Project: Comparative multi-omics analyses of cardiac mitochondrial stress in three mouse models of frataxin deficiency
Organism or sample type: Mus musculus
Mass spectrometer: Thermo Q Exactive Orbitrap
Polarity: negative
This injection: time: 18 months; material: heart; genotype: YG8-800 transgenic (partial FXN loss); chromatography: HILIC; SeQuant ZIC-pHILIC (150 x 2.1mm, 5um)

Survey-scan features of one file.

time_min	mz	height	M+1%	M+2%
10.15	173.045	5.5e4	-	-
10.15	268.104	5.4e4	-	-
10.15	217.108	4.8e4	-	-
10.15	130.998	4.1e4	-	-
10.15	365.116	4.0e4	-	-
10.15	189.030	2.9e4	-	-
10.15	135.020	2.5e4	-	-
10.15	157.006	2.3e4	-	-
10.15	118.005	2.3e4	-	-
10.17	301.059	2.6e5	-	-
10.17	96.970	2.5e5	-	-
10.17	140.986	2.1e5	-	-
10.17	239.077	1.8e5	-	-
10.17	237.124	1.6e5	-	-
10.17	72.993	1.5e5	-	-
10.17	161.009	1.3e5	-	-
10.17	166.018	1.3e5	-	-
10.17	137.986	1.2e5	-	-
10.17	328.027	1.1e5	-	-
10.17	145.014	1.1e5	-	-
10.17	71.014	1.0e5	-	-
10.17	292.016	1.0e5	-	-
10.17	226.012	9.8e4	-	-
10.17	236.065	8.3e4	-	-
10.17	98.967	8.2e4	-	-
10.17	217.057	6.6e4	-	-
10.17	159.041	6.0e4	-	-
10.17	294.068	4.7e4	-	-
10.17	386.146	4.5e4	-	-
10.17	238.108	3.8e4	-	-
10.17	236.005	3.5e4	-	-
10.17	184.028	3.2e4	-	-
10.17	140.046	3.1e4	-	-
10.17	102.028	3.1e4	-	-
10.17	253.031	2.5e4	-	-
10.17	219.034	2.4e4	-	-
10.17	126.905	2.4e4	-	-
10.17	83.014	2.4e4	-	-
10.17	293.176	2.3e4	-	-
10.17	243.087	2.2e4	-	-
10.17	168.066	2.2e4	-	-
10.17	185.118	2.2e4	-	-
10.17	192.103	2.1e4	-	-
10.19	181.966	1.7e5	-	-
10.19	116.929	1.5e5	-	-
10.19	353.096	9.0e4	-	-
10.19	148.033	7.6e4	-	-
10.19	232.979	5.8e4	-	-
10.19	183.963	5.5e4	-	-
10.19	150.001	5.0e4	-	-
10.19	288.076	4.7e4	-	-
10.19	173.957	3.8e4	-	-
10.19	228.009	3.4e4	-	-
10.19	223.020	3.2e4	-	-
10.19	116.972	3.2e4	-	-
10.19	315.093	2.4e4	-	-
10.21	167.013	2.5e5	-	-
10.21	194.906	2.1e5	-	-
10.21	235.953	1.4e5	-	-
10.21	254.015	1.4e5	-	-
10.21	210.931	1.3e5	-	-
10.21	215.092	7.1e4	-	-
10.21	406.902	4.6e4	-	-
10.21	168.005	4.4e4	-	-
10.21	160.025	3.8e4	-	-
10.21	209.934	2.8e4	-	-
10.21	119.030	2.6e4	-	-
10.21	143.021	2.4e4	-	-
10.21	154.947	2.4e4	-	-
10.21	181.025	2.1e4	-	-
10.23	260.114	1.5e5	-	-
10.23	191.067	1.4e5	-	-
10.23	273.000	1.3e5	-	-
10.23	418.000	1.1e5	-	-
10.23	335.095	1.1e5	-	-
10.23	300.039	9.9e4	-	-
10.23	99.006	8.6e4	-	-
10.23	286.978	6.8e4	-	-
10.23	375.949	6.2e4	-	-
10.23	156.998	4.9e4	-	-
10.23	272.008	4.8e4	-	-
10.23	255.009	3.9e4	-	-
10.23	118.023	3.4e4	-	-
10.23	177.032	2.6e4	-	-
10.23	176.035	2.2e4	-	-
10.23	159.102	2.2e4	-	-
10.25	79.957	2.8e5	-	-
10.25	505.106	7.8e4	-	-
10.25	543.016	7.8e4	-	-
10.25	299.969	7.7e4	-	-
10.25	298.971	7.6e4	-	-
10.25	161.057	6.5e4	-	-
10.25	630.120	6.1e4	-	-
10.25	396.018	5.8e4	-	-
10.25	139.040	2.9e4	-	-
10.25	175.025	2.5e4	-	-
10.27	521.033	2.4e5	-	-
10.27	372.970	8.0e4	-	-
10.27	164.000	5.2e4	-	-
10.27	215.056	4.1e4	-	-
10.27	523.029	3.7e4	-	-
10.27	648.044	2.9e4	-	-
10.27	211.036	2.1e4	-	-
10.27	110.001	2.1e4	-	-
10.29	218.030	1.8e5	-	-
10.29	316.034	1.3e5	-	-
10.29	646.048	1.1e5	-	-
10.29	771.062	1.1e5	-	-
10.29	298.023	5.7e4	-	-
10.29	160.061	5.2e4	-	-
10.29	164.994	4.5e4	-	-
10.29	150.019	4.3e4	-	-
10.29	136.891	4.1e4	-	-
10.29	163.015	2.5e4	-	-
10.31	293.997	8.4e4	-	-
10.31	896.076	6.8e4	-	-
10.31	201.077	4.5e4	-	-
10.31	304.034	3.9e4	-	-
10.31	898.074	3.6e4	-	-
10.31	947.592	3.1e4	-	-
10.31	435.929	2.9e4	-	-
10.31	334.991	2.4e4	-	-
10.33	370.057	9.9e4	-	-
10.33	316.981	4.9e4	-	-
10.33	885.085	4.4e4	-	-
10.33	207.014	3.2e4	-	-
10.35	106.981	9.1e4	-	-
10.35	156.001	7.8e4	-	-
10.37	303.058	4.6e4	-	-
10.37	168.024	4.6e4	-	-
10.39	260.044	1.2e5	-	-
10.39	813.087	5.9e4	-	-
10.41	124.025	1.7e5	-	-
10.41	123.986	1.2e5	-	-
10.41	93.973	1.1e5	-	-
10.41	205.071	6.4e4	-	-
10.43	249.125	1.2e5	-	-
10.43	182.032	7.2e4	-	-
10.43	278.056	3.8e4	-	-
10.43	83.234	3.4e4	-	-
10.45	279.053	2.1e5	-	-
10.45	811.587	1.5e5	-	-
10.45	376.032	1.0e5	-	-
10.45	266.019	8.3e4	-	-
10.47	106.981	1.6e5	-	-
10.47	128.007	1.4e5	-	-
10.47	113.061	4.0e4	-	-
10.47	204.971	3.4e4	-	-
10.49	936.601	2.2e5	57	-
10.49	874.595	2.1e5	55	18
10.49	253.013	1.6e5	-	-
10.49	123.673	1.4e5	-	-
10.49	503.043	1.4e5	-	-
10.49	81.953	1.1e5	-	-
10.51	113.055	1.4e5	-	-
10.51	812.088	1.2e5	113	-
10.51	999.608	7.8e4	-	-
10.53	394.102	1.3e5	-	-
10.53	239.140	8.4e4	-	-
10.53	257.176	7.9e4	-	-
10.53	109.007	5.1e4	-	-
10.55	214.048	2.6e5	-	-
10.55	101.072	1.0e5	-	-
10.55	503.112	9.9e4	-	-
10.55	331.050	8.4e4	-	-
10.55	171.103	8.0e4	-	-
10.55	107.025	7.4e4	-	-
10.55	151.051	6.5e4	-	-
10.57	202.036	1.5e5	-	-
10.57	466.123	1.3e5	-	-
10.57	200.997	8.1e4	-	-
10.57	115.921	6.4e4	-	-
10.57	232.046	4.2e4	-	-
10.57	356.149	2.8e4	-	-
10.59	227.065	3.0e5	-	-
10.59	896.076	7.2e4	-	-
10.59	244.986	5.9e4	-	-
10.59	182.986	5.7e4	-	-
10.59	139.004	5.6e4	-	-
10.59	150.001	4.6e4	-	-
10.61	521.033	2.8e5	-	-
10.61	415.103	2.5e5	-	-
10.61	313.113	1.8e5	-	-
10.61	272.089	1.7e5	-	-
10.61	378.097	1.3e5	-	-
10.61	646.048	1.0e5	-	-
10.61	290.088	8.4e4	-	-
10.61	286.978	7.4e4	-	-
10.61	239.003	6.5e4	-	-
10.61	112.015	6.1e4	-	-
10.61	207.044	5.8e4	-	-
10.61	523.029	5.5e4	-	-
10.61	97.041	4.5e4	-	-
10.61	283.030	4.4e4	-	-
10.61	245.114	4.3e4	-	-
10.61	221.984	4.0e4	-	-
10.61	125.900	3.7e4	-	-
10.61	101.036	3.1e4	-	-
10.63	159.041	1.9e5	-	-
10.63	808.118	1.1e5	-	-
10.63	439.055	1.0e5	-	-
10.63	543.016	8.3e4	-	-
10.63	116.929	8.2e4	-	-
10.63	228.099	7.6e4	-	-
10.63	396.018	7.6e4	-	-
10.63	460.109	5.0e4	-	-
10.63	316.980	4.8e4	-	-
10.63	357.178	4.6e4	-	-
10.63	168.030	4.6e4	-	-
10.63	169.062	4.2e4	-	-
10.63	151.999	4.0e4	-	-
10.63	87.045	3.9e4	-	-
10.63	137.010	3.5e4	-	-
10.63	298.023	3.2e4	-	-
10.63	288.120	3.0e4	-	-
10.63	245.043	2.9e4	-	-
10.65	181.038	2.6e5	-	-
10.65	418.000	1.4e5	-	-
10.65	183.035	1.0e5	-	-
10.65	433.113	8.4e4	-	-
10.65	529.071	5.7e4	-	-
10.65	654.086	5.2e4	-	-
10.65	456.086	3.8e4	-	-
10.65	202.026	3.4e4	-	-
10.65	379.135	3.3e4	-	-
10.65	489.194	3.2e4	-	-
10.67	122.976	2.4e5	-	-
10.67	203.020	1.6e5	-	-
10.67	319.027	1.0e5	-	-
10.67	156.998	5.7e4	-	-
10.67	350.017	5.5e4	-	-
10.67	217.003	3.7e4	-	-
10.67	254.015	3.7e4	-	-
10.67	164.994	3.6e4	-	-
10.67	178.051	2.9e4	-	-
10.67	182.009	2.8e4	-	-
10.67	564.997	2.3e4	-	-
10.69	194.906	2.4e5	-	-
10.69	432.129	1.8e5	-	-
10.69	324.016	8.0e4	-	-
10.69	99.006	7.6e4	-	-
10.69	235.953	6.2e4	-	-
10.69	205.017	5.8e4	-	-
10.69	326.065	5.7e4	-	-
10.69	328.962	4.8e4	-	-
10.69	375.950	4.2e4	-	-
10.69	235.990	4.1e4	-	-
10.69	291.044	3.4e4	-	-
10.69	406.120	3.0e4	-	-
10.69	403.145	3.0e4	-	-
10.69	371.974	2.9e4	-	-
10.69	189.030	2.9e4	-	-
10.69	271.105	2.4e4	-	-
10.71	343.124	2.3e5	16	-
10.71	308.099	2.2e5	14	-
10.71	372.970	1.2e5	-	-
10.71	140.986	1.1e5	-	-
10.71	284.941	9.7e4	-	-
10.71	312.999	7.6e4	-	-
10.71	406.902	4.8e4	-	-
10.71	298.972	4.8e4	-	-
10.71	299.969	4.5e4	-	-
10.71	150.001	4.2e4	-	-
10.71	195.906	4.2e4	-	-
10.71	112.972	3.7e4	-	-
10.71	161.036	2.6e4	-	-
10.73	80.965	2.4e5	-	-
10.73	183.963	1.4e5	-	-
10.73	458.073	8.5e4	-	-
10.73	343.091	8.1e4	-	-
10.73	455.108	6.6e4	-	-
10.73	126.056	4.0e4	-	-
10.73	305.011	2.9e4	-	-
10.75	166.029	2.0e5	-	-
10.75	189.005	7.7e4	-	-
10.75	334.992	5.9e4	-	-
10.75	278.043	3.8e4	-	-
10.75	934.111	3.3e4	-	-
10.75	155.065	3.0e4	-	-
10.75	149.988	2.9e4	-	-
10.75	155.071	2.7e4	-	-
10.75	176.035	2.3e4	-	-
10.77	390.981	1.7e5	-	-
10.77	184.061	1.7e5	-	-
10.77	350.114	1.5e5	-	-
10.77	138.971	6.0e4	-	-
10.77	132.043	5.4e4	-	-
10.77	535.152	3.8e4	-	-
10.77	376.082	3.6e4	-	-
10.77	244.010	3.2e4	-	-
10.77	119.030	3.1e4	-	-
10.77	99.045	2.7e4	-	-
10.77	144.045	2.6e4	-	-
10.77	158.126	2.1e4	-	-
10.79	133.014	2.5e5	-	-
10.79	293.997	1.3e5	-	-
10.79	137.987	1.1e5	-	-
10.79	809.097	1.0e5	-	-
10.79	132.868	1.0e5	-	-
10.79	189.077	7.3e4	-	-
10.79	160.061	6.2e4	-	-
10.79	210.983	5.0e4	-	-
10.79	389.985	5.0e4	-	-
10.79	126.905	3.5e4	-	-
10.79	201.040	2.9e4	-	-
10.81	126.020	2.9e5	-	-
10.81	115.004	2.8e5	-	-
10.81	132.954	2.8e5	-	-
10.81	168.005	2.3e5	-	-
10.81	245.043	1.8e5	-	-
10.81	207.014	1.7e5	-	-
10.81	208.986	1.6e5	-	-
10.81	135.895	1.4e5	-	-
10.81	300.039	1.4e5	-	-
10.81	166.018	1.2e5	-	-
10.81	179.020	1.1e5	-	-
10.81	142.998	1.1e5	-	-
10.81	124.991	1.1e5	-	-
10.81	152.002	9.7e4	-	-
10.81	132.900	7.8e4	-	-
10.81	183.006	7.4e4	-	-
10.81	216.993	6.8e4	-	-
10.81	88.988	6.5e4	-	-
10.81	137.892	5.7e4	-	-
10.81	210.044	5.5e4	-	-
10.81	154.037	3.9e4	-	-
10.81	176.981	3.9e4	-	-
10.81	119.039	3.4e4	-	-
10.81	131.957	3.3e4	-	-
10.81	112.023	3.1e4	-	-
10.81	188.020	2.8e4	-	-
10.81	177.032	2.7e4	-	-
10.83	226.012	2.0e5	-	-
10.83	276.978	1.6e5	-	-
10.83	206.030	1.2e5	-	-
10.83	162.041	1.0e5	-	-
10.83	214.012	6.9e4	-	-
10.83	139.007	6.2e4	-	-
10.83	169.020	4.9e4	-	-
10.83	191.010	4.3e4	-	-
10.85	143.046	2.6e5	-	-
10.85	85.029	2.3e5	-	-
10.85	166.975	2.0e5	-	-
10.85	167.023	1.7e5	-	-
10.85	258.065	1.5e5	-	-
10.85	273.109	1.5e5	-	-
10.85	542.069	1.3e5	-	-
10.85	264.109	8.5e4	-	-
10.85	321.049	8.1e4	-	-
10.85	260.089	6.7e4	-	-
10.85	311.038	6.0e4	-	-
10.85	217.083	5.8e4	-	-
10.85	245.114	5.8e4	-	-
10.85	160.025	5.3e4	-	-
10.85	172.001	4.4e4	-	-
10.85	229.071	4.1e4	-	-
10.85	238.108	3.9e4	-	-
10.85	96.922	3.8e4	-	-
10.85	145.025	3.1e4	-	-
10.85	305.099	2.9e4	-	-
10.87	662.603	2.9e5	-	-
10.87	161.057	2.8e5	-	-
10.87	231.098	2.2e5	-	-
10.87	166.039	2.0e5	-	-
10.87	215.033	2.0e5	-	-
10.87	73.570	2.0e5	-	-
10.87	116.046	1.9e5	-	-
10.87	146.046	1.2e5	-	-
10.87	118.918	9.7e4	-	-
10.87	73.569	8.9e4	-	-
10.87	217.030	8.4e4	-	-
10.87	71.014	7.4e4	-	-
10.87	184.986	7.1e4	-	-
10.87	270.065	6.8e4	-	-
10.87	205.046	6.4e4	-	-
10.87	347.074	5.9e4	-	-
10.87	242.103	5.4e4	-	-
10.87	302.082	5.4e4	-	-
10.87	96.987	5.3e4	-	-
10.87	216.087	4.4e4	-	-
10.87	170.082	4.0e4	-	-
10.87	208.046	3.7e4	-	-
10.87	73.681	3.5e4	-	-
10.87	231.087	3.5e4	-	-
10.87	96.966	3.1e4	-	-
10.87	96.973	2.9e4	-	-
10.87	95.976	2.8e4	-	-
10.89	209.934	2.9e5	13	42
10.89	321.130	2.4e5	-	-
10.89	174.947	1.8e5	-	-
10.89	275.054	1.7e5	-	-
10.89	176.056	1.7e5	-	-
10.89	244.023	1.4e5	-	-
10.89	77.567	1.4e5	-	-
10.89	248.054	1.2e5	-	-
10.89	152.023	1.1e5	-	-
10.89	252.942	1.1e5	-	-
10.89	324.123	1.0e5	-	-
10.89	116.972	9.5e4	-	-
10.89	169.098	9.1e4	-	-
